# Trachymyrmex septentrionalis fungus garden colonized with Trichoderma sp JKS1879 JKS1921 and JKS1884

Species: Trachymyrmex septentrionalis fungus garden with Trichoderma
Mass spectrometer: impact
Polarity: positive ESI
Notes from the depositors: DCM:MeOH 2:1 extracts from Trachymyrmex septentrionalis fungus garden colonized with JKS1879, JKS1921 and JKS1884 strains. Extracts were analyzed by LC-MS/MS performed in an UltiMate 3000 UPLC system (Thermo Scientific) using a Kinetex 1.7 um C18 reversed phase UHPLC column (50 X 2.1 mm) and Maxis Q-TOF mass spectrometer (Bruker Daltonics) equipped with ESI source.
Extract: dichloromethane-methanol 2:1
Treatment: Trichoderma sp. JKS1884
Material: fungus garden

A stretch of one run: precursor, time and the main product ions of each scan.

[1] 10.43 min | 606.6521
140.1428	2.42
267.2670	3.13
269.2982	2.22
271.2630	2.30
282.3072	2.22
283.3178	2.10
284.3246	4.91
287.3489	2.30
296.3330	11.49
297.3329	3.17
299.1187	2.30
310.3222	2.18
312.3577	2.34
323.3373	12.16
328.3559	4.99
340.3838	2.62
352.3918	13.75
357.4118	2.10
590.6207	4.99
603.5186	3.41
604.6326	9.11
606.6528	100.00

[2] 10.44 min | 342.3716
156.1790	7.98
170.1902	4.18
184.2042	11.40
198.2263	3.30
213.2331	2.97
226.2484	4.29
240.2657	6.38
241.2705	7.54
254.2350	3.19
254.2833	86.72
255.2870	42.04
256.2973	13.49
257.3026	3.25
268.3086	5.39
272.2958	40.19
273.2926	9.30
282.3151	14.97
283.3193	7.10
310.3475	11.94
340.2465	4.18
340.3902	100.00
342.3730	12.82

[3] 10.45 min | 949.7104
319.2213	9.50
637.4782	13.67
638.4836	5.69
653.4806	16.72
654.4789	8.14
696.4985	10.34
710.4902	5.73
723.5358	5.09
780.5779	7.04
809.5941	5.20
819.6071	11.33
820.6155	19.08
821.6236	9.39
837.6193	9.99
838.6225	6.74
861.6182	34.59
862.6329	17.11
863.6356	7.29
864.6335	5.47
931.6973	16.03
932.7186	8.50
949.7114	100.00

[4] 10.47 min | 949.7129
319.2249	12.60
335.2180	12.19
501.3559	8.94
637.4735	10.70
653.4760	19.95
654.4845	11.93
696.4888	16.08
709.5025	8.33
710.5226	10.88
723.5106	9.69
779.5596	7.88
810.6010	8.50
819.6063	19.64
820.6179	42.02
821.6192	18.66
837.6193	24.74
861.6154	34.62
862.6190	16.77
863.6306	8.23
931.7035	16.77
932.7145	9.16
949.7114	100.00

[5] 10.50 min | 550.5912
211.2140	3.21
267.2719	14.84
268.3007	2.98
272.2955	3.51
284.2893	3.53
284.3304	9.88
296.3327	38.62
297.3359	9.80
298.3090	3.06
298.3332	3.58
300.3276	5.82
324.3649	2.76
338.3812	4.03
356.3536	2.89
356.3871	22.49
357.3946	5.84
438.4303	4.03
439.4202	3.31
534.5997	3.98
548.5537	2.76
548.6113	3.46
550.5925	100.00

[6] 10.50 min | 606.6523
110.1096	2.14
141.0941	2.59
157.0893	3.01
179.1442	2.27
180.0774	2.10
217.1595	2.17
240.1636	2.23
267.2625	2.49
282.3143	2.98
293.2956	2.23
296.3293	13.85
297.3342	1.88
298.3186	3.40
300.3292	3.37
323.3353	4.21
324.3618	2.33
326.3813	2.07
340.3947	4.24
352.3936	12.78
353.3958	6.63
604.6552	5.28
606.6545	100.00

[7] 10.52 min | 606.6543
138.1326	2.36
177.1705	2.11
267.2642	5.89
282.3172	3.81
296.3304	7.31
297.3195	2.70
299.2948	2.15
323.3299	6.93
324.3309	3.74
326.3633	3.02
340.3941	3.74
352.3877	6.48
354.3621	3.26
356.3854	2.32
431.5048	2.11
590.6371	2.98
591.6579	2.11
603.3979	2.63
604.4103	1.97
604.6272	7.24
604.6582	8.35
606.6524	100.00

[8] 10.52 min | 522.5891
123.1260	4.19
151.1165	3.56
184.2158	3.46
212.2366	4.19
239.2415	9.50
267.2756	3.31
268.3008	9.30
269.3077	8.09
270.2740	7.99
270.3130	7.11
296.3035	6.72
296.3277	5.02
300.3228	4.97
309.3160	4.24
328.3538	8.09
352.3528	10.03
354.3952	3.36
370.3690	10.08
506.5695	3.56
520.5383	6.04
520.5860	4.72
522.5955	100.00

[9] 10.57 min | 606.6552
122.1058	2.70
167.1407	2.70
176.1547	1.95
240.1463	2.47
243.1355	1.88
267.2659	6.13
268.2981	1.95
275.1925	1.95
282.3172	2.41
284.2988	2.28
284.3273	2.44
296.3289	9.04
298.3122	2.94
300.3388	2.57
323.3255	7.82
328.3646	6.40
338.3418	2.04
352.3944	4.25
570.5592	1.95
590.6562	3.63
604.6385	9.80
606.6549	100.00

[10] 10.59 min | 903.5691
460.2248	16.53
492.2491	9.61
493.2508	7.77
505.2186	11.30
515.2336	6.43
519.2377	39.45
520.2463	92.04
521.2535	28.96
548.2800	25.71
549.2726	9.72
575.2711	14.87
576.2587	6.57
593.2782	8.83
606.2840	86.18
607.2899	29.54
608.2794	6.54
635.2921	13.13
636.2930	6.89
885.5556	18.62
886.5579	18.62
887.5592	20.13
903.5662	100.00

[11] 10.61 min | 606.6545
123.1206	2.28
227.1261	2.06
267.2714	12.65
284.3349	3.16
296.3347	13.18
307.1478	2.69
321.3098	2.84
323.3282	5.25
326.3674	2.84
352.3916	6.43
353.3924	4.50
354.3681	2.00
355.3538	2.34
357.3847	3.75
367.3042	3.72
370.3665	2.25
380.3812	1.94
408.2404	2.19
590.6602	2.31
604.6050	2.16
604.6442	5.87
606.6536	100.00

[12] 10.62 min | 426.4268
97.1089	5.36
172.2048	9.23
227.1517	5.54
249.1024	6.41
254.2827	11.51
255.2880	5.80
256.2999	7.65
257.3059	5.89
272.2953	21.79
282.3133	18.02
300.3303	14.76
338.3760	98.68
339.3776	40.50
340.3541	8.00
340.4129	6.85
352.3814	5.89
364.3946	6.06
382.4019	21.26
383.4086	6.41
408.4276	7.47
408.4807	6.50
424.4874	100.00

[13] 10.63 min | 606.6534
123.0857	2.90
197.0771	3.44
267.2670	6.72
282.3206	3.90
283.3189	3.36
284.3277	3.90
296.3341	7.26
300.3255	3.09
310.3110	3.24
323.3265	5.25
324.3615	3.75
326.3891	2.55
328.3636	3.01
352.3907	11.90
353.3929	6.68
354.3738	3.09
355.3734	2.55
357.1798	2.51
591.6571	4.10
604.6722	3.17
604.7163	2.74
606.6542	100.00

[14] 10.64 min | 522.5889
183.1737	3.41
235.1226	2.90
239.2336	5.02
256.3018	3.73
268.2968	12.35
270.2747	3.64
270.3112	5.67
282.3132	5.30
284.3305	3.27
296.3289	17.92
298.3443	2.72
323.3177	5.99
328.3531	7.05
352.3542	10.92
356.3873	3.68
366.4084	3.04
370.3572	10.27
371.3690	5.48
433.4183	2.76
506.5566	2.99
520.5563	4.75
522.5952	100.00

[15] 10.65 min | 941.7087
309.1264	15.83
335.2211	24.72
461.3541	25.63
505.3546	19.81
671.4902	17.47
683.5051	22.38
684.4941	24.51
701.4906	34.01
702.4967	15.93
723.5141	16.14
724.5165	20.43
740.6060	18.18
755.5776	18.49
765.5293	32.59
766.5290	19.41
835.6092	32.89
836.6141	22.38
853.6196	100.00
854.6082	39.23
855.6185	16.44
923.7019	17.57
941.7076	22.78

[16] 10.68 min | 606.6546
123.1225	2.03
127.1491	2.37
175.1469	2.24
221.1131	2.37
267.2642	11.71
282.3155	2.50
283.2596	2.67
284.2934	2.84
284.3365	3.40
294.3171	2.40
296.3300	6.00
297.3199	2.90
298.3066	2.97
326.3807	4.00
329.3471	2.10
352.3899	6.67
354.3889	3.23
356.3971	3.84
590.6287	3.67
590.6628	2.94
604.6368	3.63
606.6539	100.00

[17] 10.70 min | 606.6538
125.1382	2.08
179.1867	2.31
184.0983	2.41
209.0806	1.88
224.2530	2.15
267.2674	6.70
282.3113	2.64
294.3230	3.07
296.3305	17.80
300.3246	2.71
322.1903	2.08
323.3311	3.67
328.3542	2.81
329.3629	3.14
352.3959	8.59
353.3964	2.64
354.3638	4.33
354.4007	2.48
591.6153	2.51
592.5814	2.08
604.6367	8.75
606.6545	100.00

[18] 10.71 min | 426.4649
124.1164	5.24
149.0550	5.31
170.1886	5.02
172.2132	8.15
254.2839	15.36
256.3095	8.22
272.2962	41.48
282.3144	21.84
283.3226	7.14
284.3275	10.48
296.3383	6.70
300.3270	43.02
301.3283	11.21
338.3754	69.29
339.3779	8.66
340.3823	16.59
353.3887	5.09
382.4023	9.68
383.4075	12.59
408.4618	13.54
424.4101	8.81
424.4885	100.00

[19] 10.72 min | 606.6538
121.9089	2.11
207.2076	2.18
224.1637	2.27
267.2711	3.14
282.3126	2.61
284.3339	2.98
286.3333	2.27
294.2360	2.27
296.3308	8.08
306.2904	2.11
323.3265	4.44
324.3397	2.67
328.3589	3.20
338.3996	2.14
352.3911	9.91
353.3902	2.73
356.3935	1.99
465.1966	2.14
590.6647	2.70
603.4402	2.39
604.6679	4.97
606.6537	100.00

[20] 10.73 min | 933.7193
95.0909	3.71
131.0896	3.71
145.1063	3.99
149.0832	4.49
181.1298	3.66
223.1694	4.26
257.0764	3.43
279.1665	3.82
317.2133	6.98
319.2239	25.59
412.2434	4.54
453.3482	3.54
586.4952	4.04
597.4625	3.88
598.4796	6.31
626.5187	3.54
637.4741	27.69
638.4810	5.87
653.4784	7.64
655.4879	3.88
931.6999	6.70
933.7241	100.00

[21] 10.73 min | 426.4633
188.2020	8.06
200.2472	7.39
254.2877	9.09
255.2935	5.92
256.2992	10.74
272.2509	9.09
272.2960	20.26
273.2991	7.45
282.3139	13.73
284.3203	6.16
300.3288	34.30
301.3231	6.96
338.3782	66.11
339.3811	18.74
340.3905	5.43
352.3904	5.13
354.3723	5.31
382.4066	18.19
384.4038	7.02
424.4081	8.79
424.4482	12.94
424.4873	100.00

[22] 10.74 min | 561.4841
108.0830	2.64
163.1471	2.09
191.0656	2.17
203.1410	2.21
235.2050	4.46
256.3041	2.25
267.2699	3.10
282.3151	3.41
284.2094	2.44
284.2899	7.79
284.3278	5.62
285.2890	2.40
296.3317	2.13
307.3024	2.64
312.3578	6.01
313.3669	2.09
340.3814	2.79
544.5488	2.83
558.5121	2.52
559.3964	7.94
559.5217	7.32
561.4836	100.00

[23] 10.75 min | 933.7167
123.1160	5.48
135.1211	6.61
177.1648	8.52
191.1507	5.04
226.0546	5.48
277.2118	5.30
291.1944	7.04
303.2303	5.13
319.2315	13.48
353.1164	5.39
486.2037	5.39
637.4800	22.27
638.4929	10.44
653.4743	17.74
748.4299	6.35
837.5253	5.74
931.7252	13.31
933.7144	100.00

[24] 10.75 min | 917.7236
123.1216	3.67
243.2112	3.53
263.2001	3.67
298.1598	3.93
301.2116	4.71
317.2168	4.19
319.2272	13.88
320.2672	3.67
337.2663	5.69
473.3464	4.12
547.3807	5.11
599.5046	7.20
603.5262	4.45
621.4868	10.14
622.4955	5.43
635.4619	3.80
637.4881	16.43
638.4937	11.85
754.5290	4.52
832.6158	3.93
915.7098	8.31
917.7180	100.00

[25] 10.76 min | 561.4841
193.0009	2.54
210.1857	2.10
219.1750	2.37
236.2054	2.20
237.0685	2.20
256.3026	3.42
267.2704	2.03
282.2790	2.13
282.3182	2.74
284.2932	8.33
284.3299	6.06
310.3136	3.08
312.3658	10.46
340.3935	2.67
341.3914	2.03
411.7981	2.00
493.2094	2.00
558.5264	4.44
559.3852	5.01
559.4409	3.22
559.5137	9.92
561.4832	100.00

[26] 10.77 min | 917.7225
95.0885	5.08
123.1189	8.11
137.1371	7.89
173.0245	5.64
195.0955	4.72
265.2549	3.88
301.2156	5.22
304.2341	4.79
319.1829	3.74
319.2138	19.95
320.2212	8.60
359.2591	7.40
597.4763	5.92
622.4819	12.48
637.4753	20.43
638.4974	18.25
915.7153	5.78
917.7223	100.00

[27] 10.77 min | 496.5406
110.1017	6.07
140.1462	6.73
173.1695	4.35
184.0641	4.84
203.0293	5.25
240.2839	6.07
242.2491	4.35
242.2863	6.56
255.2945	4.84
256.3014	5.17
282.3140	30.35
283.3094	4.43
284.3266	6.40
285.3369	7.22
300.3250	100.00
301.3264	25.10
302.3313	4.51
328.3689	5.33
354.3734	5.74
478.5105	4.43
494.5659	98.93
496.5411	33.89

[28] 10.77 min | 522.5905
182.1618	3.00
200.1054	3.21
216.2176	2.92
239.2374	5.21
252.2674	3.71
267.2621	3.50
268.2998	17.02
272.3222	3.13
294.3274	2.50
296.3320	12.01
300.3211	5.04
301.3239	2.58
310.3492	4.71
321.0642	3.17
323.3349	5.09
328.3430	2.88
338.3801	3.79
370.3652	3.00
370.3907	4.04
506.5647	3.09
520.5951	5.71
522.5940	100.00

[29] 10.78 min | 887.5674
312.0146	3.34
447.1816	3.11
462.3586	3.05
516.2567	4.52
517.2508	4.97
518.2503	3.73
573.4808	3.67
575.2928	3.00
599.5040	3.00
650.9612	3.45
827.5465	4.30
828.5387	5.65
869.5510	3.34
887.5765	100.00

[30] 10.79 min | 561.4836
136.1203	2.27
138.1316	2.89
219.1433	2.62
219.1752	6.74
256.2971	3.66
280.2551	2.31
283.2842	2.39
284.2984	17.90
284.3353	6.16
298.2975	2.54
310.3522	2.46
312.3582	10.13
340.3905	6.74
341.3823	2.31
356.3694	2.73
402.1599	2.23
404.2448	2.23
505.2668	3.12
558.5194	6.43
559.4206	2.23
559.5190	15.09
561.4846	100.00

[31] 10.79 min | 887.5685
167.0462	3.66
192.0690	2.58
247.1277	3.41
312.0200	3.46
391.3233	2.78
487.2550	3.80
533.2466	3.41
575.2632	2.92
604.5398	2.58
811.5807	3.02
819.4388	2.58
828.5246	2.73
828.5652	3.31
855.5441	4.24
887.5743	100.00

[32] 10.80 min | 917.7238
135.1244	3.28
149.1357	3.64
177.1217	4.06
193.1572	3.64
207.1774	3.52
261.2266	7.04
319.2226	22.39
337.2661	3.64
365.1363	3.94
503.2505	3.58
597.4880	3.64
599.5134	8.50
600.5019	6.49
621.4854	8.07
622.4888	10.44
637.4789	20.39
638.4810	13.35
857.9353	3.64
914.7289	4.13
915.7268	7.46
917.7249	100.00

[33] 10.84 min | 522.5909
109.1062	5.51
239.2337	3.59
256.3005	3.17
268.2977	9.94
269.3028	4.76
270.3159	10.80
271.3171	2.87
272.2923	3.48
282.3088	4.38
284.3308	5.06
285.3398	2.76
296.3285	10.65
297.3289	2.95
300.3280	4.08
324.3629	3.36
328.3539	4.42
352.3867	2.87
354.3731	3.85
356.3924	5.82
506.5344	2.87
520.5801	7.59
522.5926	100.00

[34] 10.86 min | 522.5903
116.0750	3.78
239.2419	5.69
267.2625	5.06
268.3015	24.22
269.3035	4.24
270.2747	3.54
270.3060	5.29
270.3215	5.65
272.2948	3.47
282.3135	4.36
284.3282	8.06
296.3390	10.59
298.3040	3.50
300.3354	3.78
328.3534	6.43
352.3655	3.39
354.3686	3.62
465.5252	3.70
506.5285	3.74
506.5643	4.87
520.5703	9.42
522.5934	100.00

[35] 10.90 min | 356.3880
282.3169	6.70
283.3199	2.82
300.3250	82.52
301.3291	14.47
310.3467	4.21
354.4078	100.00

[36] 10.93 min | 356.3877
282.3155	8.42
283.3199	2.85
300.3259	100.00
301.3286	17.96
302.3373	2.08
354.4081	99.80

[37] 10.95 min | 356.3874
282.3146	10.41
283.3167	2.06
300.3251	100.00
301.3280	16.14
302.3269	2.04
310.3486	2.00
354.4086	87.06

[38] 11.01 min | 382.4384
186.1837	4.61
199.0839	3.59
240.1528	3.15
282.3079	3.37
338.3885	4.04
340.3979	4.50
375.9796	3.31
380.4233	43.65
382.4387	100.00

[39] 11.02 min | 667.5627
109.1090	5.61
116.0741	15.31
128.0746	37.72
130.0900	32.42
153.1182	4.62
156.0683	39.28
174.0883	6.85
182.1250	5.03
213.1276	4.20
227.1322	6.23
229.1514	6.49
241.1561	27.93
242.1564	5.29
287.1607	100.00
288.1664	20.24
301.3232	4.82
338.3859	4.67
508.4718	8.25
509.4997	6.12
664.7163	8.15
665.7234	6.95
667.5635	16.97

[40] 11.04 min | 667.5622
116.0737	18.57
117.0827	5.66
128.0753	25.42
130.0887	29.96
156.0678	22.97
158.1204	4.47
174.0768	5.35
213.1225	4.15
213.1599	4.34
224.1260	4.03
227.1389	8.18
241.1560	17.37
242.1463	5.10
245.0940	4.09
259.1639	5.98
287.1593	100.00
288.1683	7.30
300.3286	6.23
508.4692	11.20
663.7416	4.47
664.7324	5.10
667.5682	9.56

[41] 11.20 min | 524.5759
212.2380	3.78
239.2357	6.91
256.2979	4.06
268.3026	21.78
270.3084	8.83
284.3360	5.69
296.3340	17.48
297.3270	9.87
298.3499	5.46
300.3232	7.26
323.3300	4.64
328.3565	4.41
352.3532	13.99
352.3880	4.99
354.3805	6.62
355.3346	3.89
356.4009	6.27
370.4007	13.12
521.5932	7.84
522.4938	6.91
522.5939	100.00
524.5746	99.46

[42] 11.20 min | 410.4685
102.1386	3.06
159.1131	2.96
174.0567	3.42
251.1699	2.85
256.2982	3.11
282.3247	3.63
284.3290	7.88
300.3223	5.86
338.3768	3.32
354.3781	3.52
356.3885	11.35
357.3898	3.11
394.4477	4.30
395.4689	3.01
408.2671	2.90
408.4124	4.61
408.4462	5.29
410.4696	100.00

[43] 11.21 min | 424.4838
95.0935	3.57
101.0584	2.23
121.0684	2.76
172.2083	2.64
254.2921	2.64
256.2990	4.87
272.2991	4.34
282.3059	4.38
284.3211	4.10
286.1236	2.68
300.3244	8.07
311.3495	2.80
315.3425	2.31
331.3043	2.60
338.3743	7.39
339.3841	3.85
340.3935	3.65
359.9835	2.80
422.4039	3.04
422.4510	5.24
422.4784	13.48
424.4857	100.00

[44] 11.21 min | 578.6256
127.1146	3.92
267.2686	4.45
268.3076	3.34
270.2900	2.97
272.2979	3.75
282.3146	6.22
284.3284	4.28
296.2953	4.20
298.3508	3.50
300.3273	7.21
301.3202	4.82
310.3329	3.26
324.3580	10.88
326.3767	3.21
328.3531	3.01
338.3737	4.41
352.3865	3.13
352.4117	3.59
562.6107	4.33
576.5934	3.13
576.6496	5.27
578.6205	100.00

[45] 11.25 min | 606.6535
97.1050	2.07
137.1040	1.91
154.1286	1.72
267.2712	5.59
268.2745	1.69
270.3132	1.59
276.2232	1.69
284.3316	3.68
296.3351	7.39
297.3263	1.67
298.3228	1.96
299.3180	1.59
323.3266	8.89
324.3329	1.99
326.3730	2.23
352.3936	5.35
353.3948	1.75
590.6473	4.57
603.2643	1.80
603.4574	3.14
604.6821	4.38
606.6556	100.00

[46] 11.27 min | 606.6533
107.0896	2.30
155.1497	2.33
244.2772	2.50
267.2704	12.00
270.3177	4.50
282.2827	2.26
284.3258	5.37
296.3315	9.19
298.3094	3.01
323.3244	10.27
328.3553	6.29
329.3645	3.31
352.3571	2.40
352.3921	5.44
353.3906	7.78
354.3721	3.34
355.3788	2.70
356.4022	2.64
590.6670	4.32
591.6703	4.16
604.6436	4.02
606.6554	100.00

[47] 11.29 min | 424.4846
121.1057	2.84
146.9818	3.07
156.1399	2.93
171.1071	2.65
172.2122	4.25
200.2350	4.21
225.9361	3.34
256.2967	2.88
272.2928	4.99
282.3073	4.48
284.3324	5.26
285.3369	3.02
297.3322	5.08
300.3278	10.43
301.3288	6.27
338.3737	6.73
339.3842	3.07
356.3911	5.90
406.4407	3.11
408.4633	3.20
422.4733	9.79
424.4861	100.00

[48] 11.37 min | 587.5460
575.9110	1.88
587.5470	100.00

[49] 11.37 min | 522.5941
109.1079	2.58
212.2373	2.20
256.2969	2.93
268.2711	3.89
268.2976	12.19
269.2948	2.31
270.3125	3.58
271.3185	2.38
282.3117	5.41
284.3318	4.31
285.3077	2.38
296.3307	13.06
300.3262	4.48
328.3462	2.45
339.4084	2.41
340.3906	3.10
353.3985	2.58
356.3873	5.10
506.5723	7.79
507.5652	2.34
520.5722	7.79
522.5930	100.00

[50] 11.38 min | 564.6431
281.2964	2.50
282.2787	19.14
283.2832	3.06
284.2963	0.50
284.3289	1.41
299.3044	3.01
300.3057	0.73
309.3242	2.95
310.3085	20.39
311.3116	3.54
312.3602	1.23
327.3364	4.27
328.3551	2.02
340.3918	0.59
562.6253	1.23
564.6423	100.00

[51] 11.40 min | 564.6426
281.2951	2.86
282.2781	28.54
283.2810	4.89
284.2848	0.62
284.3335	1.08
299.3072	3.94
300.3116	1.16
309.3235	4.09
310.3092	27.71
311.3123	6.05
312.3188	0.66
312.3580	1.04
327.3346	4.27
328.3539	2.89
329.3635	0.62
340.3948	0.66
562.6263	1.85
564.6421	100.00

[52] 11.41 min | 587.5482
124.0947	0.73
138.1199	0.84
161.0984	0.56
268.3014	0.56
321.2266	0.66
323.1304	0.57
342.2130	0.62
363.3103	0.59
411.0143	0.59
584.5482	0.69
585.5181	0.74
585.6356	0.64
587.5458	100.00

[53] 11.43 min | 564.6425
281.2953	4.62
282.2336	0.78
282.2798	26.73
283.2821	4.26
284.2888	0.56
284.3311	1.29
299.3075	4.28
300.3129	0.78
309.3260	3.23
310.3103	27.61
311.3119	5.36
312.3595	1.68
327.3379	5.22
328.3528	2.17
340.3920	0.69
356.3842	0.65
562.6271	1.41
564.6417	100.00

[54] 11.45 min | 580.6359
151.1540	3.91
163.1135	3.97
254.2881	7.03
267.2745	4.99
268.2981	5.89
272.3111	3.40
282.3188	3.40
284.3339	9.18
295.2858	6.57
296.3338	14.39
299.3039	4.25
300.3270	14.11
312.3582	5.10
322.3303	4.31
323.3174	5.33
324.3632	16.04
340.4105	3.51
352.3897	5.89
407.3869	4.19
562.6251	5.78
578.6194	100.00
580.6356	63.18

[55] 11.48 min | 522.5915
115.9753	3.27
128.9991	2.98
239.2375	5.02
254.2910	4.41
267.2697	2.82
268.2983	13.06
270.3092	7.31
271.3167	5.92
284.3272	3.23
296.3346	6.33
297.3290	3.47
298.3083	4.00
328.3650	8.78
338.3781	3.18
354.3835	4.04
356.3900	7.10
370.4182	3.47
383.8643	2.78
507.5680	3.27
520.5366	3.51
520.5801	6.70
522.5934	100.00

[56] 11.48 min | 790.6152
176.0321	3.11
194.0401	3.05
233.9887	3.00
254.9474	3.00
420.2189	3.28
420.2701	31.54
421.2711	8.54
722.4536	3.73
722.5406	3.56
722.6267	100.00
723.6352	48.85
724.5861	3.96
724.6368	9.44
725.6495	3.16

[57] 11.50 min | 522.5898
187.1133	3.81
215.1316	4.03
239.2331	6.52
256.3016	17.30
267.2682	4.73
268.2984	8.10
270.3150	9.46
271.3145	4.68
282.2896	3.75
284.3398	7.67
296.3305	10.17
298.3179	6.52
328.3653	9.14
356.3969	3.92
357.3805	3.86
370.3985	8.32
480.5135	4.19
481.2830	4.73
481.5131	4.68
506.5644	4.84
520.5739	3.97
522.5927	100.00

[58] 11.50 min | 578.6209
97.0885	3.68
144.1059	3.79
194.1240	3.45
254.2836	4.69
267.2623	12.56
268.2984	8.60
270.3181	4.53
282.3233	3.45
296.3299	8.88
300.3253	24.55
301.3426	6.84
312.3236	3.68
322.3299	3.39
323.3388	3.68
324.3588	8.76
335.2229	4.41
338.3802	3.73
352.3953	6.90
363.2179	3.96
562.6189	4.24
576.6436	14.65
578.6183	100.00

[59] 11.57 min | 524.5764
95.0902	6.79
156.1854	4.39
239.2376	12.48
256.3018	5.31
267.2724	9.01
268.2647	5.99
268.3003	11.36
271.0156	5.50
271.3203	5.13
282.3166	4.14
284.3053	5.37
287.2536	4.14
296.3273	6.05
297.3399	11.18
328.3518	6.98
354.3583	7.35
356.3831	9.14
370.3993	5.13
372.3911	4.39
407.4280	4.88
522.5961	100.00
524.5727	56.10

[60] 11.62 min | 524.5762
96.0932	3.89
214.2487	3.66
238.2438	4.07
253.0750	3.78
268.2693	6.14
268.3018	17.87
270.2797	3.78
270.3092	4.78
277.1815	4.48
282.3176	3.89
284.3313	9.14
296.3384	12.92
297.3348	5.19
328.3571	10.03
339.3720	5.13
356.3820	4.60
370.4084	3.60
436.4733	3.66
506.5750	3.95
522.4478	3.84
522.5924	100.00
524.5734	84.38

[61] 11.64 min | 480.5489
97.1034	0.94
151.0877	1.09
156.1793	0.96
228.2699	3.75
254.2710	1.00
256.2976	2.74
284.3260	1.51
300.3304	1.20
310.3580	3.02
312.3618	0.99
328.3565	16.91
329.3573	0.91
338.3437	0.93
338.3850	1.66
343.2832	0.99
352.3600	1.42
352.4014	2.12
354.3698	1.15
356.3893	2.77
478.4932	1.15
478.5217	2.51
480.5477	100.00

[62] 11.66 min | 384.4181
156.1821	5.33
164.0047	5.52
170.1903	5.23
211.0903	5.52
225.2398	8.87
231.9967	5.92
240.2584	5.62
254.2847	50.20
255.2879	6.51
256.2934	14.70
257.3109	5.52
272.2929	42.80
273.3014	15.48
313.3314	6.41
340.3878	7.40
366.3878	5.72
382.3862	10.65
382.4388	100.00

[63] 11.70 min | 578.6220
173.1752	5.43
239.2368	7.29
255.2847	4.90
260.0298	4.57
267.2512	7.09
268.3044	8.08
270.3153	11.39
271.3185	6.95
282.3212	6.62
284.3300	7.68
295.2981	12.51
296.3312	18.21
300.3215	22.52
322.3421	4.77
324.3303	6.69
324.3603	11.13
325.3716	4.57
326.3729	9.01
352.3888	5.69
356.4029	4.97
576.6224	9.80
578.6265	100.00
